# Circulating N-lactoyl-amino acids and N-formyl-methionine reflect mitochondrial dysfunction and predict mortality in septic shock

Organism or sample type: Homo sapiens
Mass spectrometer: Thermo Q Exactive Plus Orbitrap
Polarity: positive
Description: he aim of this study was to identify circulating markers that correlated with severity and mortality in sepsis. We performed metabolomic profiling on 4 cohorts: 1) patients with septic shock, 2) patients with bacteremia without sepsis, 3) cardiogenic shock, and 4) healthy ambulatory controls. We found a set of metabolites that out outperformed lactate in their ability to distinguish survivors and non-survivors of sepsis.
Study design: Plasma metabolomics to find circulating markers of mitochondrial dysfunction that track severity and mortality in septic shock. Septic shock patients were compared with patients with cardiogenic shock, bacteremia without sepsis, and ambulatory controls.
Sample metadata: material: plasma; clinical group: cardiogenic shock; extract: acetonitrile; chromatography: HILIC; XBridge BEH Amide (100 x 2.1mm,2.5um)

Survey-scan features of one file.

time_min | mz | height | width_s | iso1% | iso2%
6.60 | 146.980 | 6.6e4 | 16 | - | -
6.63 | 122.081 | 9.2e5 | 18 | - | -
6.63 | 147.113 | 4.2e5 | 24 | - | -
6.65 | 257.074 | 6.9e5 | 7 | - | -
6.65 | 191.103 | 6.5e5 | 24 | - | -
6.65 | 407.214 | 4.2e5 | 4 | - | -
6.65 | 286.140 | 4.0e5 | 4 | - | -
6.65 | 204.111 | 3.7e5 | 4 | - | -
6.65 | 118.123 | 2.5e5 | 23 | - | -
6.65 | 157.061 | 2.2e5 | 20 | - | -
6.65 | 90.055 | 9.6e4 | 23 | - | -
6.65 | 97.040 | 8.6e4 | 23 | - | -
6.65 | 128.071 | 7.4e4 | 20 | - | -
6.65 | 88.039 | 7.4e4 | 23 | - | -
6.65 | 115.050 | 6.3e4 | 22 | - | -
6.67 | 143.082 | 1.1e6 | 8 | - | -
6.67 | 349.017 | 5.7e5 | 20 | - | -
6.67 | 351.159 | 3.2e5 | 4 | - | -
6.67 | 101.071 | 3.2e5 | 33 | - | -
6.67 | 127.050 | 2.2e5 | 9 | - | -
6.67 | 124.037 | 2.2e5 | 18 | - | -
6.68 | 78.768 | 4.2e5 | 13 | - | -
6.68 | 158.092 | 3.2e5 | 8 | - | -
6.68 | 73.398 | 2.5e5 | 5 | - | -
6.68 | 75.946 | 1.9e5 | 9 | - | -
6.68 | 203.103 | 1.8e5 | 9 | - | -
6.68 | 134.045 | 1.8e5 | 13 | - | -
6.68 | 217.082 | 1.7e5 | 13 | - | -
6.68 | 86.060 | 1.4e5 | 30 | - | -
6.70 | 290.380 | 1.0e6 | 6 | - | -
6.70 | 295.855 | 1.0e6 | 7 | - | -
6.70 | 88.039 | 9.4e5 | 6 | - | -
6.70 | 86.060 | 7.8e5 | 6 | - | -
6.70 | 176.055 | 3.2e5 | 8 | - | -
6.70 | 145.097 | 2.4e5 | 9 | - | -
6.70 | 73.524 | 2.4e5 | 7 | - | -
6.70 | 77.799 | 2.2e5 | 7 | - | -
6.72 | 73.273 | 1.2e6 | 7 | - | -
6.72 | 665.076 | 1.2e6 | 3 | - | -
6.72 | 287.055 | 1.2e6 | 6 | - | -
6.72 | 175.031 | 8.8e5 | 5 | - | -
6.72 | 498.060 | 8.6e5 | 3 | - | -
6.72 | 331.547 | 8.0e5 | 5 | - | -
6.72 | 661.583 | 7.9e5 | 3 | - | -
6.72 | 627.127 | 7.5e5 | 5 | - | -
6.72 | 146.044 | 5.2e5 | 6 | - | -
6.72 | 328.081 | 4.5e5 | 5 | - | -
6.72 | 339.035 | 4.5e5 | 8 | - | -
6.72 | 77.800 | 4.4e5 | 5 | - | -
6.72 | 390.082 | 4.1e5 | 6 | - | -
6.72 | 376.064 | 3.9e5 | 5 | - | -
6.72 | 82.759 | 3.9e5 | 6 | - | -
6.72 | 74.060 | 2.7e5 | 12 | - | -
6.72 | 347.014 | 2.3e5 | 9 | - | -
6.72 | 125.986 | 2.0e5 | 6 | - | -
6.72 | 676.047 | 2.0e5 | 8 | - | -
6.72 | 120.011 | 1.5e5 | 8 | - | -
6.72 | 170.096 | 1.1e5 | 12 | - | -
6.72 | 97.076 | 1.0e5 | 12 | - | -
6.74 | 371.075 | 1.2e6 | 6 | - | -
6.74 | 683.064 | 4.3e5 | 9 | - | -
6.74 | 507.055 | 4.1e5 | 6 | - | -
6.74 | 205.082 | 3.4e5 | 16 | - | -
6.74 | 369.001 | 3.3e5 | 5 | - | -
6.76 | 80.050 | 4.6e5 | 28 | - | -
6.76 | 351.013 | 2.0e5 | 12 | - | -
6.76 | 975.152 | 2.0e5 | 10 | - | -
6.76 | 85.076 | 1.7e5 | 6 | - | -
6.78 | 315.105 | 7.2e5 | 9 | - | -
6.78 | 83.060 | 3.2e5 | 53 | - | -
6.78 | 315.268 | 3.1e5 | 18 | - | -
6.78 | 315.110 | 2.8e5 | 9 | - | -
6.78 | 132.102 | 1.1e5 | 51 | - | -
6.78 | 175.071 | 6.7e4 | 12 | - | -
6.80 | 393.057 | 4.4e5 | 12 | - | -
6.80 | 346.020 | 2.3e5 | 16 | - | -
6.80 | 314.896 | 2.2e5 | 6 | - | -
6.80 | 312.052 | 1.9e5 | 7 | - | -
6.80 | 318.153 | 1.8e5 | 8 | - | -
6.80 | 937.208 | 1.4e5 | 6 | - | -
6.80 | 959.189 | 9.9e4 | 11 | - | -
6.80 | 182.081 | 9.1e4 | 16 | - | -
6.80 | 997.137 | 7.9e4 | 9 | - | -
6.80 | 336.140 | 7.6e4 | 7 | - | -
6.80 | 337.124 | 6.9e4 | 6 | - | -
6.80 | 119.086 | 5.5e4 | 5 | - | -
6.82 | 629.153 | 3.5e5 | 9 | - | -
6.82 | 667.100 | 3.2e5 | 13 | - | -
6.82 | 114.066 | 2.5e5 | 8 | - | -
6.82 | 315.018 | 2.2e5 | 9 | - | -
6.82 | 315.045 | 2.0e5 | 8 | - | -
6.82 | 337.050 | 1.4e5 | 22 | - | -
6.82 | 317.065 | 1.4e5 | 11 | - | -
6.82 | 338.065 | 1.4e5 | 23 | - | -
6.82 | 651.135 | 1.4e5 | 16 | - | -
6.82 | 705.047 | 1.3e5 | 11 | - | -
6.82 | 351.159 | 1.2e5 | 6 | - | -
6.82 | 315.137 | 1.2e5 | 6 | - | -
6.82 | 266.160 | 9.7e4 | 5 | - | -
6.82 | 364.142 | 8.6e4 | 11 | - | -
